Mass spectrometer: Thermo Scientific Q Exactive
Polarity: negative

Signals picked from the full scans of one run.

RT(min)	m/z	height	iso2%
1.92	243.009	6.1e5	-
1.92	297.244	5.8e5	-
1.92	271.228	5.5e5	-
1.92	221.155	5.1e5	-
1.92	205.035	5.0e5	-
1.92	180.034	4.6e5	-
1.92	281.249	4.4e5	-
1.92	202.091	4.4e5	-
1.92	840.575	4.3e5	10
1.92	269.212	4.1e5	-
1.92	341.137	4.0e5	-
1.92	265.075	3.8e5	-
1.92	365.246	3.8e5	-
1.92	241.073	3.4e5	-
1.93	332.059	1.5e6	-
1.93	554.346	8.8e5	-
1.93	242.176	7.0e5	-
1.93	530.302	5.9e5	31
1.93	582.377	5.8e5	-
1.93	514.284	5.5e5	-
1.93	334.056	4.7e5	-
1.93	259.119	4.4e5	-
1.93	558.333	4.1e5	-
1.93	135.012	3.8e5	-
1.93	347.153	3.6e5	-
1.94	83.025	5.6e6	-
1.94	248.998	5.6e5	-
1.94	96.970	5.3e5	-
1.94	80.917	4.6e5	-
1.95	167.837	3.6e5	-
1.96	162.842	5.6e5	-
1.96	164.839	4.8e5	-
1.96	78.919	3.7e5	-
1.97	195.811	1.4e6	-
1.99	197.808	1.8e6	-
2.00	199.805	8.2e5	-
2.01	217.003	6.5e5	-
2.06	231.077	4.7e5	-
2.06	182.930	3.8e5	41
2.07	155.911	5.2e5	79
2.09	123.902	4.6e5	-
2.13	174.964	5.3e5	37
2.46	142.973	1.3e6	-
2.46	195.976	1.1e6	-
2.47	140.976	1.4e6	-
2.47	70.946	1.2e6	-
2.47	197.973	5.6e5	-
2.47	87.973	5.1e5	-
2.47	144.970	4.6e5	-
2.47	89.970	3.8e5	-
2.48	72.943	9.8e5	-
2.48	193.979	9.0e5	-
2.53	92.928	1.8e6	-
2.53	94.925	1.3e6	-
2.54	128.035	8.9e5	-
2.56	100.023	4.7e5	19
2.56	144.012	4.2e5	-
2.57	198.954	6.7e5	-
2.57	174.964	6.1e5	35
2.58	124.991	9.2e5	-
2.59	216.981	4.8e5	-
2.60	116.973	1.3e6	35
2.60	132.013	1.0e6	5
2.60	128.999	3.7e5	-
2.61	155.911	1.5e6	75
2.61	164.839	4.3e5	-
2.62	142.998	3.5e6	1
2.62	182.930	3.1e6	45
2.62	96.970	6.9e5	-
2.62	173.009	6.6e5	-
2.62	168.066	5.0e5	-
2.63	134.895	5.2e6	-
2.63	226.996	2.9e6	33
2.63	208.986	2.3e6	33
2.63	209.949	2.1e6	14
2.63	160.842	2.0e6	98
2.63	136.892	1.6e6	-
2.63	254.080	8.8e5	32
2.63	189.040	7.5e5	-
2.63	226.012	6.9e5	30
2.63	135.895	6.0e5	30
2.63	164.836	5.8e5	-
2.64	197.808	5.5e6	46
2.64	195.811	4.3e6	-
2.64	153.869	7.5e5	-
2.64	201.802	5.4e5	-
2.64	155.866	5.1e5	-
2.64	167.837	4.0e5	-
2.71	119.947	3.3e5	-
2.72	157.037	4.6e5	-
2.76	130.051	7.7e5	-
2.83	103.040	8.8e5	-
2.84	92.034	1.9e6	-
2.84	132.868	1.4e6	-
2.85	89.024	6.1e6	-
2.85	136.863	3.7e5	-
2.87	105.017	6.4e5	-
2.89	217.003	1.0e6	-
2.89	189.040	5.7e5	-
2.90	201.025	4.7e5	15
2.96	164.072	1.2e7	-
2.96	218.103	1.1e7	1
2.96	203.083	2.2e6	-
2.96	147.045	4.9e5	-
2.97	254.981	5.3e6	4
2.97	281.099	8.9e5	-
2.97	246.075	4.1e5	-
2.97	223.020	3.4e5	-
3.01	146.966	9.8e5	-
3.01	119.035	5.8e5	-
3.01	151.026	3.3e5	-
3.07	160.061	8.3e5	-
3.11	116.035	4.0e5	-
3.13	271.004	3.3e5	-
3.14	128.035	1.7e6	-
3.14	221.066	1.3e6	-
3.14	146.046	7.8e5	-
3.14	187.072	7.1e5	-
3.14	231.098	3.9e5	-
3.15	237.091	1.2e7	4
3.15	305.045	4.4e5	-
3.15	187.097	4.3e5	-
3.15	216.099	4.2e5	-
3.15	135.030	3.9e5	-
3.15	362.106	3.4e5	-
3.16	124.007	2.1e7	5
3.16	165.019	2.4e6	10
3.16	79.957	6.2e5	-
3.17	115.004	1.1e6	-
3.17	130.135	4.8e5	-
3.17	96.960	3.3e5	-
3.18	119.976	8.2e5	-
3.18	159.030	6.6e5	-
3.19	129.019	1.4e6	-
3.19	130.040	5.0e5	-
3.19	159.066	4.4e5	-
3.19	85.029	4.1e5	-
3.20	134.895	4.5e5	-
3.22	152.986	1.4e6	4
3.22	94.981	1.1e6	-
3.23	224.023	5.1e6	4
3.23	145.014	3.5e6	-
3.23	101.024	1.0e6	-
3.23	205.072	4.8e5	-
3.28	130.087	3.9e7	-
3.28	325.184	3.8e5	-
3.29	126.905	6.7e5	-
3.31	130.135	4.8e5	-
3.32	283.264	8.7e5	-
3.32	311.169	4.7e5	-
3.36	130.135	4.7e5	-
3.38	212.090	4.8e5	-
3.39	155.002	2.4e6	-
3.39	130.135	4.5e5	-
3.41	130.040	4.4e5	-
3.41	157.123	3.6e5	-
3.42	73.029	5.2e5	-
3.44	130.040	4.2e5	-
3.45	161.045	3.3e5	-
3.50	148.044	1.7e6	-
3.61	130.039	3.4e5	-
3.82	124.052	4.2e5	-
3.84	123.963	4.9e5	-
3.85	79.957	1.1e6	-
3.86	206.010	4.4e5	-
3.86	125.007	3.3e5	-
3.87	124.007	3.9e7	5
3.87	271.004	9.2e5	-
3.87	249.022	6.6e5	8
3.94	180.066	3.0e6	1
4.20	182.988	4.5e5	-
4.23	160.935	3.6e5	-
4.28	225.015	5.5e5	-
4.33	104.021	4.2e5	-
4.34	105.017	8.9e5	-
4.41	126.905	6.8e5	-
4.41	122.976	3.8e5	-
4.41	124.051	3.2e5	-
4.42	117.075	1.4e6	-
4.42	145.051	5.0e5	-
4.43	116.072	2.5e7	-
4.43	119.976	2.5e6	-
4.43	79.957	8.2e5	-
4.43	119.017	8.1e5	4
4.43	179.038	3.8e5	-
4.43	138.988	3.4e5	-
4.44	123.963	4.1e5	-
4.45	125.899	4.5e5	-
4.45	134.866	3.4e5	-
4.46	116.112	3.3e5	-
4.47	124.052	4.4e5	-
4.52	208.985	3.4e5	-
4.58	126.905	4.2e5	-
4.70	146.966	1.3e6	-
4.73	126.905	3.8e5	-
4.74	237.091	6.2e5	-
4.83	180.923	4.3e5	-
4.84	126.905	3.7e5	-
4.96	126.905	3.9e5	-
5.02	126.905	4.3e5	-
